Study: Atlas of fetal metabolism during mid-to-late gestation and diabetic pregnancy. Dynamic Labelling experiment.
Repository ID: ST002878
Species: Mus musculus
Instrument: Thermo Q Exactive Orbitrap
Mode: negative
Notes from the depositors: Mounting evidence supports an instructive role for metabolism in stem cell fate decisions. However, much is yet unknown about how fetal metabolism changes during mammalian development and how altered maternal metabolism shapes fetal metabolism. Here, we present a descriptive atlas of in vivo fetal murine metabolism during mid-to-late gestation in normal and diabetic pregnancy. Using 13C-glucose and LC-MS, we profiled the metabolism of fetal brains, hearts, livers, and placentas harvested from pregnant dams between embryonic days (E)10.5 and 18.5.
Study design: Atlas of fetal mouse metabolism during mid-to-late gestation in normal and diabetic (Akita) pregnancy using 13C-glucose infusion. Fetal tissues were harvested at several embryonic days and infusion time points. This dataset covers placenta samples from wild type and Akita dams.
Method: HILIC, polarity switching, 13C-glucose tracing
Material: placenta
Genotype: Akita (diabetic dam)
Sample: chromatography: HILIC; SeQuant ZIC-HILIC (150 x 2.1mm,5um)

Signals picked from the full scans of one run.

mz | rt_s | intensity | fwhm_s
72.9917 | 507 | 9.7e4 | 24
238.9758 | 507 | 9.5e4 | 17
133.0061 | 507 | 9.1e4 | 24
252.9721 | 507 | 7.7e4 | 17
477.9044 | 507 | 6.4e4 | 20
96.9713 | 507 | 5.0e4 | 20
386.9678 | 507 | 4.6e4 | 37
499.8865 | 507 | 4.4e4 | 23
133.0045 | 507 | 4.1e4 | 17
90.0263 | 507 | 3.7e4 | 30
137.0262 | 507 | 3.6e4 | 24
597.8629 | 507 | 3.4e4 | 17
232.9012 | 507 | 3.0e4 | 20
575.8809 | 507 | 2.6e4 | 13
451.1244 | 507 | 2.3e4 | 17
96.9639 | 507 | 2.3e4 | 20
156.9474 | 507 | 1.8e4 | 13
111.0549 | 507 | 1.8e4 | 23
185.0749 | 507 | 1.4e4 | 20
205.1585 | 507 | 1.3e4 | 20
118.9501 | 511 | 2.0e5 | 33
198.9166 | 511 | 1.9e5 | 30
189.0503 | 511 | 1.9e5 | 23
254.9124 | 511 | 1.8e5 | 20
336.8861 | 511 | 1.6e5 | 20
236.9016 | 511 | 1.6e5 | 23
308.0564 | 511 | 1.1e5 | 33
136.9606 | 511 | 1.1e5 | 27
356.9980 | 511 | 9.2e4 | 17
232.1291 | 511 | 8.7e4 | 13
220.8986 | 511 | 8.6e4 | 30
292.9226 | 511 | 7.7e4 | 10
434.8625 | 511 | 7.7e4 | 17
316.9531 | 511 | 7.6e4 | 20
220.8825 | 511 | 7.5e4 | 17
158.9238 | 511 | 7.4e4 | 23
456.8446 | 511 | 6.7e4 | 17
318.8756 | 511 | 6.7e4 | 24
238.9094 | 511 | 6.6e4 | 37
746.2813 | 511 | 6.6e4 | 17
285.0483 | 511 | 6.6e4 | 17
334.8784 | 511 | 6.5e4 | 13
98.9724 | 511 | 6.4e4 | 30
296.1216 | 511 | 5.2e4 | 20
314.8790 | 511 | 5.0e4 | 13
254.9357 | 511 | 4.6e4 | 13
261.0372 | 511 | 4.4e4 | 14
196.8935 | 511 | 4.3e4 | 20
412.8809 | 511 | 4.2e4 | 13
356.8600 | 511 | 4.0e4 | 13
272.9464 | 511 | 3.1e4 | 13
276.8942 | 511 | 2.9e4 | 37
352.8599 | 511 | 2.7e4 | 13
134.9241 | 511 | 2.5e4 | 27
78.9600 | 511 | 2.5e4 | 30
156.1016 | 511 | 1.8e4 | 27
279.5656 | 514 | 1.3e5 | 20
96.9716 | 514 | 4.7e4 | 20
158.9426 | 514 | 4.6e4 | 79
582.1197 | 514 | 4.4e4 | 20
202.1184 | 514 | 4.4e4 | 20
208.0168 | 514 | 4.0e4 | 24
348.0243 | 514 | 3.9e4 | 14
336.0607 | 514 | 3.8e4 | 14
396.8525 | 514 | 3.6e4 | 17
340.8573 | 514 | 3.3e4 | 30
387.1162 | 514 | 3.3e4 | 14
358.8680 | 514 | 2.8e4 | 24
236.8727 | 514 | 2.6e4 | 27
167.9430 | 514 | 2.4e4 | 79
286.0122 | 514 | 2.4e4 | 75
478.8263 | 514 | 2.2e4 | 14
476.9560 | 514 | 2.0e4 | 14
175.9452 | 514 | 1.8e4 | 34
349.0205 | 517 | 1.9e5 | 17
262.0316 | 517 | 1.8e5 | 27
133.0188 | 517 | 1.3e5 | 24
260.8915 | 517 | 1.0e5 | 34
467.0327 | 517 | 7.1e4 | 14
154.9947 | 517 | 6.4e4 | 20
195.9909 | 517 | 6.3e4 | 27
289.0169 | 517 | 3.7e4 | 17
300.8838 | 517 | 3.1e4 | 51
196.9276 | 517 | 2.8e4 | 75
276.8653 | 517 | 2.8e4 | 30
169.1220 | 517 | 2.2e4 | 247
115.0057 | 517 | 2.1e4 | 20
362.8394 | 517 | 2.0e4 | 14
313.9680 | 521 | 7.7e4 | 13
378.9799 | 521 | 5.6e4 | 27
392.9414 | 521 | 4.7e4 | 30
177.0327 | 521 | 2.5e4 | 13
298.8761 | 521 | 2.4e4 | 44
498.9380 | 521 | 1.9e4 | 17
504.0823 | 524 | 1.6e5 | 20
235.9905 | 524 | 1.2e5 | 17
198.9999 | 524 | 7.8e4 | 17
285.0182 | 524 | 6.1e4 | 17
526.0636 | 524 | 5.4e4 | 13
143.0447 | 524 | 5.2e4 | 20
408.9905 | 524 | 2.9e4 | 13
138.9861 | 524 | 2.3e4 | 30
277.0321 | 527 | 1.9e5 | 14
292.0422 | 527 | 1.8e5 | 17
299.0139 | 527 | 1.8e5 | 14
395.0622 | 527 | 1.6e5 | 14
360.0096 | 527 | 1.3e5 | 14
228.0477 | 527 | 1.1e5 | 14
221.0111 | 527 | 1.1e5 | 17
125.0229 | 527 | 1.1e5 | 14
320.9958 | 527 | 1.1e5 | 14
293.0456 | 527 | 1.1e5 | 17
154.0607 | 527 | 9.4e4 | 37
99.0073 | 527 | 9.3e4 | 17
282.0331 | 527 | 9.2e4 | 14
601.1367 | 527 | 9.1e4 | 27
228.9954 | 527 | 8.7e4 | 31
241.0293 | 527 | 7.7e4 | 14
438.9829 | 527 | 7.6e4 | 14
141.0178 | 527 | 6.9e4 | 17
159.0284 | 527 | 6.3e4 | 14
205.0512 | 527 | 6.1e4 | 17
177.0391 | 527 | 5.5e4 | 14
219.0473 | 527 | 5.0e4 | 14
157.0103 | 527 | 4.9e4 | 27
250.0299 | 527 | 4.9e4 | 14
342.9776 | 527 | 4.8e4 | 14
295.9654 | 527 | 4.2e4 | 24
302.9853 | 527 | 3.9e4 | 17
294.0487 | 527 | 3.6e4 | 14
97.0280 | 527 | 3.2e4 | 27
398.1289 | 527 | 2.7e4 | 30
348.9540 | 527 | 2.5e4 | 20
388.9645 | 527 | 2.3e4 | 13
644.1788 | 527 | 1.8e4 | 17
119.0336 | 527 | 1.6e4 | 24
215.0317 | 531 | 1.9e5 | 13
152.9849 | 531 | 1.8e5 | 13
319.0425 | 531 | 1.4e5 | 27
152.0009 | 531 | 1.3e5 | 31
195.0498 | 531 | 9.0e4 | 41
217.0287 | 531 | 6.7e4 | 13
444.0898 | 531 | 6.3e4 | 17
605.1912 | 531 | 5.8e4 | 27
143.0335 | 531 | 5.2e4 | 27
239.0025 | 531 | 2.6e4 | 27
331.0707 | 531 | 2.4e4 | 41
235.9121 | 531 | 2.3e4 | 37
145.1219 | 531 | 2.3e4 | 922
330.9006 | 531 | 2.0e4 | 17
182.9956 | 531 | 1.6e4 | 23
145.0128 | 531 | 1.6e4 | 48
226.9952 | 531 | 1.5e4 | 24
170.0809 | 531 | 1.5e4 | 72
289.1145 | 534 | 2.0e5 | 17
168.9893 | 534 | 1.6e5 | 20
383.1181 | 534 | 1.2e5 | 27
405.1000 | 534 | 8.1e4 | 27
425.1283 | 534 | 7.1e4 | 31
221.0654 | 534 | 5.9e4 | 27
271.1040 | 534 | 4.8e4 | 14
171.9993 | 534 | 3.3e4 | 20
281.0869 | 534 | 2.8e4 | 24
311.0965 | 534 | 2.1e4 | 14
111.0185 | 538 | 1.6e5 | 21
609.0089 | 538 | 1.3e5 | 17
522.0397 | 538 | 1.3e5 | 21
535.0350 | 538 | 1.3e5 | 20
453.0189 | 538 | 1.0e5 | 21
285.0295 | 538 | 9.4e4 | 17
282.0278 | 538 | 8.9e4 | 21
706.9862 | 538 | 8.8e4 | 21
224.9147 | 538 | 8.6e4 | 75
402.0792 | 538 | 8.0e4 | 17
685.0044 | 538 | 7.8e4 | 21
262.9930 | 538 | 6.7e4 | 17
283.5244 | 538 | 6.3e4 | 17
216.9800 | 538 | 5.7e4 | 44
593.0478 | 538 | 5.5e4 | 17
590.0373 | 538 | 5.1e4 | 17
630.9909 | 538 | 4.8e4 | 17
259.0122 | 538 | 3.6e4 | 24
728.9688 | 538 | 3.6e4 | 14
603.0017 | 538 | 3.6e4 | 14
528.0600 | 538 | 2.2e4 | 14
137.0230 | 538 | 2.2e4 | 155
750.9503 | 538 | 2.1e4 | 14
175.0347 | 541 | 1.6e5 | 20
296.0071 | 541 | 1.3e5 | 34
469.0427 | 541 | 9.9e4 | 14
304.0599 | 541 | 8.1e4 | 17
272.0879 | 541 | 4.8e4 | 34
198.9354 | 541 | 2.7e4 | 72
247.0309 | 541 | 2.4e4 | 14
411.0883 | 541 | 2.4e4 | 52
240.8886 | 541 | 2.1e4 | 72
132.8664 | 541 | 1.3e4 | 34
208.9334 | 545 | 1.4e5 | 20
536.0667 | 545 | 1.2e5 | 17
203.1025 | 545 | 9.4e4 | 14
258.9911 | 545 | 5.2e4 | 17
200.9851 | 545 | 4.7e4 | 20
364.0808 | 545 | 3.6e4 | 24
173.0077 | 545 | 3.1e4 | 58
288.9080 | 545 | 3.1e4 | 42
307.9942 | 545 | 1.5e4 | 65
220.9174 | 545 | 1.3e4 | 42
90.0264 | 545 | 1.1e4 | 34
175.0234 | 548 | 8.3e4 | 21
384.0313 | 548 | 7.8e4 | 17
286.9110 | 548 | 7.4e4 | 24
210.9304 | 548 | 5.7e4 | 20
281.0034 | 548 | 5.4e4 | 17
263.0406 | 548 | 2.4e4 | 38
378.9799 | 552 | 5.1e4 | 17
160.9607 | 552 | 4.5e4 | 17
212.9535 | 552 | 3.9e4 | 17
168.9798 | 552 | 3.6e4 | 17
277.1834 | 552 | 1.3e4 | 38
183.1014 | 552 | 1.2e4 | 38
336.9987 | 555 | 2.0e5 | 14
199.0000 | 555 | 1.5e5 | 17
209.0291 | 555 | 1.2e5 | 27
349.0528 | 555 | 9.8e4 | 27
414.9757 | 555 | 9.4e4 | 14
138.9787 | 555 | 5.1e4 | 17
300.9776 | 555 | 4.8e4 | 14
103.0022 | 555 | 4.3e4 | 17
356.9981 | 555 | 4.0e4 | 14
351.0559 | 555 | 2.5e4 | 17
140.9850 | 555 | 2.0e4 | 49
124.9899 | 555 | 1.9e4 | 75
130.0495 | 555 | 1.5e4 | 62
346.0545 | 558 | 1.3e5 | 21
139.0056 | 558 | 1.3e5 | 48
252.9234 | 558 | 1.2e5 | 17
571.9323 | 558 | 1.0e5 | 17
625.9455 | 558 | 1.0e5 | 17
647.9273 | 558 | 8.8e4 | 17
312.8901 | 558 | 8.7e4 | 17
392.0757 | 558 | 6.3e4 | 13
158.9236 | 558 | 6.0e4 | 13
669.9090 | 558 | 6.0e4 | 21
543.9424 | 558 | 5.7e4 | 13
593.9139 | 558 | 5.1e4 | 17
565.9242 | 558 | 4.7e4 | 17
323.0275 | 558 | 4.6e4 | 21
294.8794 | 558 | 4.1e4 | 17
565.9527 | 558 | 4.1e4 | 13
339.1987 | 558 | 3.5e4 | 120
691.8907 | 558 | 2.4e4 | 13
118.9971 | 558 | 2.0e4 | 24
149.0079 | 558 | 1.8e4 | 17
338.8859 | 558 | 1.6e4 | 27
291.1990 | 558 | 1.4e4 | 24
314.8855 | 558 | 1.4e4 | 28
172.9913 | 558 | 1.3e4 | 76
317.0979 | 562 | 1.9e5 | 14
308.9775 | 562 | 5.6e4 | 18
271.9992 | 562 | 5.1e4 | 18
424.9755 | 562 | 4.4e4 | 17
211.0001 | 562 | 4.2e4 | 18
307.1502 | 562 | 3.8e4 | 17
243.0614 | 562 | 3.2e4 | 14
73.9134 | 562 | 2.5e4 | 14
763.1885 | 562 | 2.1e4 | 21
102.0546 | 565 | 1.7e5 | 25
190.0345 | 565 | 1.5e5 | 17
288.0831 | 565 | 4.9e4 | 17
261.0720 | 565 | 3.2e4 | 14
136.9631 | 565 | 1.9e4 | 28
687.1944 | 569 | 5.5e4 | 21
264.9075 | 569 | 3.4e4 | 68
567.1519 | 569 | 2.9e4 | 21
545.1703 | 569 | 2.5e4 | 25
310.9011 | 569 | 2.4e4 | 41
237.9311 | 569 | 2.4e4 | 38
268.9236 | 569 | 2.4e4 | 38
589.1338 | 569 | 2.0e4 | 21
236.9203 | 569 | 1.4e4 | 42
183.0662 | 569 | 1.2e4 | 21
504.1638 | 569 | 1.2e4 | 17
228.9308 | 572 | 1.9e5 | 49
309.5055 | 572 | 9.6e4 | 14
155.9455 | 572 | 8.2e4 | 21
338.0653 | 572 | 5.4e4 | 17
620.0177 | 572 | 4.3e4 | 14
277.9238 | 572 | 3.6e4 | 41
310.8767 | 572 | 3.2e4 | 41
234.9205 | 572 | 2.8e4 | 14
171.9590 | 572 | 2.6e4 | 41
194.9387 | 572 | 2.4e4 | 31
304.8999 | 572 | 2.4e4 | 45
215.0460 | 572 | 2.3e4 | 68
400.8673 | 572 | 2.3e4 | 21
258.9026 | 572 | 1.9e4 | 45
350.8691 | 572 | 1.8e4 | 38
312.9132 | 572 | 1.8e4 | 17
156.9537 | 572 | 1.5e4 | 14
343.8950 | 572 | 1.4e4 | 14
117.9272 | 572 | 1.2e4 | 21
240.1425 | 572 | 1.1e4 | 38
416.8406 | 572 | 1.1e4 | 14
162.9591 | 576 | 1.3e5 | 49
173.9562 | 576 | 1.1e5 | 21
188.9380 | 576 | 9.7e4 | 52
174.9534 | 576 | 7.3e4 | 21
204.9120 | 576 | 6.0e4 | 59
156.9428 | 576 | 5.4e4 | 21
274.1401 | 576 | 5.3e4 | 17
334.8951 | 576 | 5.3e4 | 28
294.9027 | 576 | 5.0e4 | 41
233.9231 | 576 | 4.6e4 | 21
292.8906 | 576 | 4.5e4 | 21
767.2431 | 576 | 2.5e4 | 34
312.0103 | 576 | 2.2e4 | 41
298.9125 | 576 | 2.0e4 | 41
360.8867 | 576 | 1.5e4 | 17
236.1043 | 576 | 1.5e4 | 65
238.9281 | 576 | 1.3e4 | 14
370.8707 | 576 | 1.3e4 | 38
136.9350 | 576 | 1.1e4 | 14
293.8979 | 576 | 9.8e3 | 14
402.0094 | 579 | 1.1e5 | 21
206.9664 | 579 | 7.3e4 | 17
228.9483 | 579 | 3.1e4 | 14
303.0824 | 582 | 2.0e5 | 14
236.0223 | 582 | 1.7e5 | 14
285.0720 | 582 | 1.4e5 | 14
210.9711 | 582 | 1.3e5 | 24
366.9253 | 582 | 6.9e4 | 24
287.9524 | 582 | 6.7e4 | 21
270.9384 | 582 | 4.9e4 | 21
105.0179 | 582 | 4.0e4 | 24
138.9861 | 582 | 3.9e4 | 31
209.9750 | 582 | 3.1e4 | 17
288.9583 | 586 | 2.0e5 | 13
351.0556 | 586 | 1.8e5 | 17
187.9944 | 586 | 1.7e5 | 17
366.9352 | 586 | 1.3e5 | 10
246.0608 | 586 | 8.4e4 | 13
478.0856 | 586 | 6.8e4 | 13
158.0808 | 586 | 4.4e4 | 17
204.9978 | 586 | 4.4e4 | 20
699.0707 | 586 | 4.3e4 | 20
262.9621 | 586 | 3.8e4 | 13
116.9815 | 586 | 2.8e4 | 17
208.0967 | 586 | 1.9e4 | 467
868.2905 | 586 | 1.9e4 | 31
199.1327 | 586 | 1.5e4 | 601
461.1584 | 586 | 1.4e4 | 59
125.0594 | 586 | 1.2e4 | 528
83.0124 | 586 | 1.1e4 | 62
338.0474 | 589 | 1.8e5 | 14
293.5330 | 589 | 1.5e5 | 17
775.0567 | 589 | 1.2e5 | 17
649.0979 | 589 | 1.1e5 | 14
296.0625 | 589 | 1.0e5 | 14
138.9692 | 589 | 9.6e4 | 17
318.0929 | 589 | 7.0e4 | 14
671.0797 | 589 | 6.7e4 | 14
291.0823 | 589 | 6.4e4 | 14
162.9563 | 589 | 5.5e4 | 17
797.0384 | 589 | 5.3e4 | 14
313.0031 | 589 | 5.0e4 | 52
254.0773 | 589 | 4.4e4 | 14
297.0816 | 589 | 4.2e4 | 14
693.0633 | 589 | 4.0e4 | 17
326.0419 | 589 | 3.7e4 | 20
390.9801 | 589 | 3.1e4 | 20
152.9849 | 589 | 3.0e4 | 17
148.9511 | 589 | 2.4e4 | 849
215.0549 | 589 | 2.2e4 | 34
286.0028 | 589 | 2.0e4 | 17
217.0711 | 589 | 1.8e4 | 31
184.0607 | 589 | 1.5e4 | 89
275.0875 | 593 | 1.8e5 | 17
97.9580 | 593 | 7.7e4 | 17
98.9628 | 593 | 7.4e4 | 17
96.9548 | 593 | 6.1e4 | 10
234.9124 | 593 | 5.3e4 | 30
134.9145 | 593 | 5.0e4 | 17
96.9617 | 593 | 4.8e4 | 14
308.0469 | 593 | 4.1e4 | 17
218.9432 | 593 | 3.9e4 | 17
819.0200 | 593 | 3.9e4 | 17
236.9869 | 593 | 2.6e4 | 14
120.9363 | 593 | 2.5e4 | 17
136.9899 | 593 | 2.2e4 | 79
312.8909 | 593 | 2.0e4 | 17
174.9071 | 593 | 1.9e4 | 17
190.0721 | 593 | 1.6e4 | 62
182.9873 | 593 | 1.4e4 | 234
134.0709 | 593 | 1.2e4 | 55
158.9331 | 596 | 1.7e5 | 24
224.9052 | 596 | 1.3e5 | 24
260.8724 | 596 | 1.2e5 | 17
270.9245 | 596 | 1.1e5 | 10
319.5654 | 596 | 1.0e5 | 14
238.8903 | 596 | 8.8e4 | 17
